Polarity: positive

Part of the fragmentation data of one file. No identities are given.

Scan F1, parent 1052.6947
mz,intensity
626.382,999

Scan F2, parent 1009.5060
mz,intensity
620.138,999

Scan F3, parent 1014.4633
mz,intensity
620.138,999
620.173,729

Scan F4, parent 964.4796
mz,intensity
592.143,999
941.703,994

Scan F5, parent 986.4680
mz,intensity
592.143,999
941.703,994

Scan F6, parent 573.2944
mz,intensity
338.239,271
408.213,94
461.208,35
561.386,155
571.278,371
573.294,999

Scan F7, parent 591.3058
mz,intensity
297.133,286
338.239,271
408.213,94
561.386,155
571.278,371
573.294,999
591.305,818

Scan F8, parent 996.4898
mz,intensity
620.174,999
996.489,297

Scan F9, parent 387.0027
mz,intensity
221.962,157
271.977,517
345.977,999

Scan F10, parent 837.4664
mz,intensity
461.152,789
837.466,999

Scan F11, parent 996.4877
mz,intensity
955.599,999

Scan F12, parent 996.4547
mz,intensity
617.510,625
620.139,817
996.453,999

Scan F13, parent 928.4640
mz,intensity
335.258,149
592.143,533
743.524,999
782.459,106

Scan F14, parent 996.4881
mz,intensity
620.174,233
905.688,999
921.679,584
996.488,103

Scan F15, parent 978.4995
mz,intensity
353.267,999

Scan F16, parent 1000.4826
mz,intensity
606.158,63
979.599,999

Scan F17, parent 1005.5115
mz,intensity
634.154,155
923.690,999

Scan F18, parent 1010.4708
mz,intensity
634.154,155
923.690,999

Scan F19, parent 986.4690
mz,intensity
897.708,129
963.686,999

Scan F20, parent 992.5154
mz,intensity
566.165,75
613.479,999
615.494,609
620.173,777
913.697,65
960.488,48

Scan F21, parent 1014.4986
mz,intensity
566.165,75
613.479,999
615.494,609
620.173,777
913.697,65
960.488,48
1001.726,381
1014.498,416

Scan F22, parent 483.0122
mz,intensity
233.985,98
237.966,71
260.961,57
277.977,999
294.979,162
351.002,41
379.001,112
441.004,224

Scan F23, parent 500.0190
mz,intensity
235.965,250
237.966,51
250.002,256
262.001,163
277.977,725
291.004,52
294.979,117
322.024,999
339.026,277
379.001,81
380.982,197
381.036,48
393.036,43
394.044,84
441.004,163
453.054,128
457.077,92

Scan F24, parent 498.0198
mz,intensity
237.966,71
262.001,225
277.977,999
294.979,162
351.002,41
441.004,224

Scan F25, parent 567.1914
mz,intensity
453.036,999
478.246,845

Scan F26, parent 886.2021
mz,intensity
567.190,999
621.109,49

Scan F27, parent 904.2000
mz,intensity
567.190,999
621.109,49
647.078,176

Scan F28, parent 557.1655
mz,intensity
174.969,148
186.969,77
199.977,336
216.979,122
230.995,82
242.994,162
261.004,312
303.016,999
334.093,112
362.029,71
509.220,235

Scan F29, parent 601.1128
mz,intensity
174.969,148
186.969,77
199.977,336
216.979,122
230.995,82
303.016,999
362.029,71
509.220,235

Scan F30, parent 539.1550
mz,intensity
174.969,148
186.969,77
199.977,336
216.979,122
230.995,82
242.994,162
261.004,312
303.016,999
334.093,112
362.029,71
509.220,235

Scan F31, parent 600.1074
mz,intensity
111.044,127
174.969,148
186.969,77
199.977,336
216.979,122
230.995,82
231.086,198
242.994,162
261.004,312
303.016,999
323.027,76
362.029,71
425.158,230
509.220,235
594.066,70

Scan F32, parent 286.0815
mz,intensity
98.975,188
161.072,999

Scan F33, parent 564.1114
mz,intensity
111.044,127
174.969,148
186.969,77
199.977,336
216.979,122
230.995,82
231.086,198
242.994,162
261.004,312
303.016,999
334.093,112
362.029,71
509.220,235

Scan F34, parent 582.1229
mz,intensity
111.044,127
174.969,148
186.969,77
199.977,336
216.979,122
230.995,82
231.086,198
242.994,162
261.004,312
303.016,999
362.029,71
509.220,235

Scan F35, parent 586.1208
mz,intensity
111.044,127
174.969,148
186.969,77
199.977,336
216.979,122
230.995,82
231.086,198
242.994,162
261.004,312
303.016,999
362.029,71
509.220,235

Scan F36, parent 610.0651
mz,intensity
111.044,127
174.969,148
186.969,77
199.977,336
216.979,122
230.995,82
231.086,198
242.994,162
261.004,312
303.016,999
362.029,71
509.220,235
594.066,70

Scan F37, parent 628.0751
mz,intensity
111.044,127
186.969,77
216.979,122
230.995,82
231.086,198
242.994,162
261.004,312
303.016,999
323.027,76
425.158,230
594.066,70
612.077,147

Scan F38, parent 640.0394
mz,intensity
111.044,127
174.969,148
186.969,77
199.977,336
216.979,122
230.995,82
231.086,198
242.994,162
261.004,312
303.016,999
362.029,71
509.220,235
594.066,70
612.077,147
630.087,81

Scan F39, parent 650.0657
mz,intensity
279.979,999

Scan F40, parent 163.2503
mz,intensity
92.025,116
119.036,999
